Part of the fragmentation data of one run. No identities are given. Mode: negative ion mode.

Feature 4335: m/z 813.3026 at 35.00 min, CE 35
M/Z;int
428.2100;182
511.2202;140
615.2925;141
652.3736;525
660.3054;172
662.4310;172
681.3245;206
692.4454;167
722.5182;135
796.3328;999

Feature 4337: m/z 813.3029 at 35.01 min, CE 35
M/Z;int
445.2768;999
449.1483;322
546.0428;515
608.2747;195
651.3528;259
664.9398;247
753.3451;249
768.3605;534
793.7405;460
795.0583;592

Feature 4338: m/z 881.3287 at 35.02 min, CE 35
M/Z;int
415.0219;36
445.2462;999
499.5432;40
597.5072;44
706.0487;33
794.4131;37
850.4551;81
859.5112;58
862.0289;33
863.1088;134

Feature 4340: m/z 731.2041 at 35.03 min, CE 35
M/Z;int
445.2031;999
538.2849;114
567.1121;127
610.7083;140
623.4920;290
639.1050;241
670.2739;282
687.3301;205
712.3168;190
713.4726;249

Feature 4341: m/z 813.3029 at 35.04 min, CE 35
M/Z;int
445.4835;155
514.2859;133
544.2345;299
617.3361;154
639.2014;144
651.0973;189
660.1786;251
693.2438;173
728.1943;148
796.2029;999

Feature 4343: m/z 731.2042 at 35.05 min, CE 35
M/Z;int
445.0360;999
605.0570;422
610.1163;588
613.2565;312
641.3217;669
659.4727;598
669.1258;544
700.3365;324
712.1042;786
713.3468;360

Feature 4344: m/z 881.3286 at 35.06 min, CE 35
M/Z;int
433.4782;31
435.0714;53
445.2705;999
611.1063;32
701.4649;70
714.9407;89
718.3481;44
723.8839;42
797.7559;30
862.1577;61

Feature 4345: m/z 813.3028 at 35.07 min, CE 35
M/Z;int
499.2186;233
544.0966;198
563.8649;204
570.8115;228
660.1888;269
669.3615;219
681.3270;131
682.3492;214
695.3384;115
796.4297;999

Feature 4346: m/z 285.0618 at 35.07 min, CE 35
M/Z;int
107.9686;31
109.0599;63
151.1716;37
152.0555;270
152.9398;999
162.9684;33
164.9758;63

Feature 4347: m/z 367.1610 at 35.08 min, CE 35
M/Z;int
161.0108;112
235.1113;999

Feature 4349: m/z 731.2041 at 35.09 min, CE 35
M/Z;int
411.1842;396
445.2604;924
504.1974;481
555.1537;256
632.1276;244
639.3221;999
642.8763;179
685.2084;253
687.3948;868
713.3222;240

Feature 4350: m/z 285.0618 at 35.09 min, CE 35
M/Z;int
108.9823;64
151.0104;32
152.0102;265
153.0589;999
162.9719;38
165.0056;63

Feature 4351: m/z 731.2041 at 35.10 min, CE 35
M/Z;int
254.2172;525
538.3708;654
550.3631;500
563.2461;483
639.3408;356
658.3708;525
688.2380;688
702.6691;531
713.2606;999
714.0967;766

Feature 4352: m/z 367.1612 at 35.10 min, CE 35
M/Z;int
160.9240;97
235.1385;999

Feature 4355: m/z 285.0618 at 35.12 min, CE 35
M/Z;int
108.0186;30
109.0522;65
151.0134;34
151.9403;238
153.0338;999
162.9477;44
165.0613;46
225.0199;36

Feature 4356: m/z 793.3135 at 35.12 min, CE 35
M/Z;int
406.1913;214
499.1315;413
500.2192;221
507.3549;476
523.3383;509
559.3864;365
607.4385;534
617.2427;924
688.2606;520
775.0931;999

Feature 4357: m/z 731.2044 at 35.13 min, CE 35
M/Z;int
482.5787;317
509.2521;437
546.4113;762
577.1815;483
603.0296;320
670.3658;782
679.4399;714
688.2598;643
698.2591;688
714.2869;999

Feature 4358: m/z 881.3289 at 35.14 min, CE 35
M/Z;int
445.1650;999
446.0770;987
450.4705;110
502.1724;127
514.2990;139
594.1713;172
613.3403;117
750.0637;406
838.1962;323
863.9780;260

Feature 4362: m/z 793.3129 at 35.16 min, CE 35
M/Z;int
469.1014;330
485.0690;214
522.0563;168
523.0152;999
591.1161;214
617.5516;391
664.3152;237
703.3669;356

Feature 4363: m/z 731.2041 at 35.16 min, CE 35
M/Z;int
446.4927;406
461.9229;412
481.1906;695
584.9539;334
611.1348;366
639.4589;999
659.2266;867
670.4202;455
698.1351;589
714.4008;734

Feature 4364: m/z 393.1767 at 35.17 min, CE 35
M/Z;int
151.1039;67
178.9680;530
231.0856;145
333.0786;44
347.1273;999

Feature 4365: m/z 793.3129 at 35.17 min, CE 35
M/Z;int
312.3760;255
500.1454;143
523.1868;446
615.2332;999
618.3747;512
624.0905;588
660.1626;321

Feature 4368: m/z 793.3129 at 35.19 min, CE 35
M/Z;int
445.2282;948
446.3502;500
523.1953;942
547.1555;360
569.2519;557
643.2346;708
661.2514;601
663.1846;677
757.3480;440
775.5247;999

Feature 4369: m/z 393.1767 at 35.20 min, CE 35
M/Z;int
118.9347;41
142.9596;67
160.9654;106
179.0202;999
347.2034;816
375.3663;50

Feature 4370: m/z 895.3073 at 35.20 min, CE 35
M/Z;int
344.9986;33
405.1127;250
445.2550;999
446.5449;158
448.7482;225

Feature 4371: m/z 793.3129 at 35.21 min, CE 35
M/Z;int
284.8478;751
348.1534;729
374.0284;579
429.0482;521
618.2283;999
643.4419;530
678.2996;918
707.3190;523
708.5004;607
771.5614;845

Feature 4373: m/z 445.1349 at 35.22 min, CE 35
M/Z;int
157.0107;213
161.1276;412
174.9802;425
201.1423;54
269.2048;584
327.2687;108
383.3079;316
385.1805;611
409.1799;59
427.1667;999

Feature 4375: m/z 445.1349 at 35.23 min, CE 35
M/Z;int
157.0205;227
161.0350;376
174.9429;527
269.1221;673
270.1842;287
384.1913;243
385.1720;724
386.1498;468
427.1014;999
428.2291;859

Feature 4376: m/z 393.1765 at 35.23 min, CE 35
M/Z;int
118.9828;58
131.0508;36
143.0273;77
160.9347;106
179.0338;999
347.1455;717

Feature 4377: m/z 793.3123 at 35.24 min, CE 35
M/Z;int
328.7637;232
618.1752;560
633.3763;177
664.5513;268
703.8958;151
706.9285;224
708.3560;187
750.1827;483
776.2635;999
779.8320;168

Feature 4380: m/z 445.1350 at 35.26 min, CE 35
M/Z;int
161.0293;272
175.0489;502
269.1830;542
270.1296;277
383.1254;192
384.2256;280
385.1419;396
386.2253;497
427.1443;647
428.1682;999

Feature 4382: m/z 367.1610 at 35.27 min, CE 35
M/Z;int
161.0052;82
235.0827;999

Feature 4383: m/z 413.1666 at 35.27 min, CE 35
M/Z;int
137.0173;69
207.2568;85
223.2125;50
323.2439;104
352.9740;58
367.3011;999
393.4543;32
396.8365;35

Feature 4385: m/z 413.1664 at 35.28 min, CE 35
M/Z;int
136.9632;168
208.1154;479
280.2097;999
333.1490;397
357.4249;246
367.2961;899
395.3581;437
397.9491;242

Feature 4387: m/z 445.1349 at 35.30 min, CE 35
M/Z;int
157.0341;172
161.0499;166
175.0550;311
176.1010;145
268.9536;204
270.1035;395
384.2533;250
385.2484;181
386.1956;601
428.2472;999

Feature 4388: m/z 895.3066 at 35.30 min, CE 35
M/Z;int
345.2053;153
405.1064;321
445.2935;999
448.1036;107
448.9490;94
456.3036;64
568.4257;84
739.4055;60
809.3447;62
851.6105;122

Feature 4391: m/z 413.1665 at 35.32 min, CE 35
M/Z;int
136.9077;150
160.8815;71
178.9082;266
279.2018;298
305.3009;86
321.2254;57
325.3347;155
367.4405;999

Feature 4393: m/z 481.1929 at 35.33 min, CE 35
M/Z;int
174.9940;359
305.2103;387
319.1207;625
335.1794;280
349.2393;265
363.2320;225
391.0882;372
421.2375;847
435.2074;421
463.2320;999

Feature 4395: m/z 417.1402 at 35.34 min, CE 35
M/Z;int
143.0359;55
151.8996;126
160.9003;71
220.8662;162
241.0412;139
285.1136;200
293.1140;202
310.3511;74
311.0849;999
399.1376;92

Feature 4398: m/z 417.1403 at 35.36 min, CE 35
M/Z;int
148.9783;76
160.9851;79
221.0439;72
241.1998;215
250.7645;73
255.1318;65
285.2331;97
293.0808;106
311.0097;999
399.3633;68

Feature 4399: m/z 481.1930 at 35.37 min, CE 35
M/Z;int
161.0024;163
174.9373;288
305.2174;328
319.0988;475
335.1141;284
363.2289;192
364.1924;193
391.3026;211
421.2502;674
463.2009;999

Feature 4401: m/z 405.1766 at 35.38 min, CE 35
M/Z;int
160.9876;128
165.0967;47
182.9218;49
201.0806;117
220.8023;44
327.0791;88
345.1600;999
363.1966;355
367.2014;47
387.0058;46

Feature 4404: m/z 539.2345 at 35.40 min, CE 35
M/Z;int
377.2136;67
493.2557;999
521.1937;32

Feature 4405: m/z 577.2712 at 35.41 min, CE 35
M/Z;int
531.2518;999

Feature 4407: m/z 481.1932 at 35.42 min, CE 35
M/Z;int
174.9698;234
305.1945;312
319.1925;999
335.1367;288
363.3220;163
364.2874;174
421.2728;403
434.7028;372
445.2225;238
463.0834;777

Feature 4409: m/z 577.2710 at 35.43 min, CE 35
M/Z;int
531.2715;999
533.0616;30

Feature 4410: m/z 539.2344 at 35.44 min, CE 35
M/Z;int
215.0898;58
363.3144;53
377.2433;228
493.3215;999
495.1714;30
521.0916;91

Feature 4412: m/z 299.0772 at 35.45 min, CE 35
M/Z;int
136.9657;999
284.1057;85

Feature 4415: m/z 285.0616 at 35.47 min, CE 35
M/Z;int
107.9649;34
109.0782;62
151.0011;37
152.0236;238
152.9883;999
163.0855;41
165.0168;50
225.2098;31

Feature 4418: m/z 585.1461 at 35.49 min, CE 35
M/Z;int
285.0225;999
299.0859;63
463.1546;46
541.3370;59

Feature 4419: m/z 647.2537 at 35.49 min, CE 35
M/Z;int
285.1653;260
299.1029;915
337.0640;156
374.4545;129
437.0911;146
443.2688;736
514.2631;157
603.1554;252
619.3459;125
629.2227;999

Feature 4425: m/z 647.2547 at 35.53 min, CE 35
M/Z;int
285.1087;226
299.1333;663
337.2704;216
443.3179;999
485.2543;298
602.9899;341
611.2097;725
625.8708;205
628.7690;612
629.3784;954

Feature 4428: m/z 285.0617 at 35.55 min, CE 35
M/Z;int
108.1434;30
109.0360;55
152.0260;251
152.9888;999
163.0679;45
164.9993;52

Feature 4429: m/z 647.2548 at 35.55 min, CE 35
M/Z;int
276.9058;297
299.1535;821
336.9761;282
443.1626;999
485.0782;285
509.2953;578
561.2692;237
603.3351;360
611.2945;778
629.2014;761

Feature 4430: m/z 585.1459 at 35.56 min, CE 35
M/Z;int
285.1197;999
299.0231;66
423.2242;47
463.1741;58
541.2214;36
555.1470;40
567.1762;46

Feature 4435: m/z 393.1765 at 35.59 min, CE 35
M/Z;int
143.0187;124
161.0896;66
178.8051;68
225.2639;95
231.2017;159
249.1879;98
347.1547;999
349.1002;445
363.2625;171
375.3426;714

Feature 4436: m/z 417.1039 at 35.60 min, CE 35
M/Z;int
150.9958;191
151.9828;485
162.9793;190
177.0922;79
179.0451;192
207.0662;61
241.0880;999
267.0562;98
285.1568;399
399.1512;102

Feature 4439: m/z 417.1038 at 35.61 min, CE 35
M/Z;int
151.0321;195
151.9479;460
153.0127;85
163.0555;208
177.0455;102
179.0393;193
241.1258;999
267.1491;79
285.1614;423
399.1487;117

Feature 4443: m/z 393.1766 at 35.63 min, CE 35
M/Z;int
143.0779;100
213.1964;164
248.8056;84
273.1310;225
333.4048;92
335.3090;88
347.3545;138
349.1620;999
350.0812;145
375.3127;655

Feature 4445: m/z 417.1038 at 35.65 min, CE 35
M/Z;int
150.9807;200
152.0384;502
163.0902;206
177.0682;77
179.0462;164
219.1120;77
241.0891;999
267.1566;109
285.1649;490
399.1975;105

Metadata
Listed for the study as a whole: Petroselinum crispum, blank sample
MS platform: LTQ-FT (Thermo Fisher Scientific)
Sample: organism: Petroselinum crispum; cultivar: Paramount; treatment: greenhouse grown; tissue: shoot
Project: LC-MS analysis of parsley
